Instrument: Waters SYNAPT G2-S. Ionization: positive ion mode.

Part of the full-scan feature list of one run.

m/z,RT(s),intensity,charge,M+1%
485.356,113,3.6e3,-,-
950.446,113,3.1e3,-,-
804.485,113,2.5e3,-,-
250.191,114,6.5e3,-,-
453.208,114,5.7e3,-,-
830.658,114,4.9e3,-,-
367.105,114,4.2e3,-,-
416.371,114,4.0e3,-,-
437.206,114,3.5e3,-,-
585.285,114,3.5e3,-,-
1099.239,114,3.4e3,-,-
761.565,114,3.4e3,-,-
585.355,114,3.4e3,-,-
699.185,114,2.9e3,-,-
734.537,114,2.7e3,-,-
629.310,114,2.6e3,-,-
666.636,114,2.6e3,-,-
542.562,114,2.5e3,-,-
1131.313,114,2.2e3,-,-
553.311,115,7.6e3,1,31
409.273,115,4.6e3,-,-
637.390,115,3.9e3,-,-
809.533,115,2.9e3,-,-
365.277,115,2.7e3,-,-
381.108,115,2.5e3,-,-
985.635,115,2.5e3,-,-
523.599,115,2.4e3,-,-
261.131,116,5.2e3,-,-
579.349,116,3.9e3,-,-
701.412,116,3.6e3,-,-
219.174,116,3.0e3,-,-
444.330,116,2.7e3,-,-
992.738,117,3.6e3,-,-
423.198,117,3.2e3,-,-
1101.721,117,3.0e3,-,-
874.357,117,2.8e3,-,-
576.407,117,2.8e3,-,-
215.069,117,2.5e3,-,-
696.433,117,2.5e3,-,-
402.408,118,4.2e3,-,-
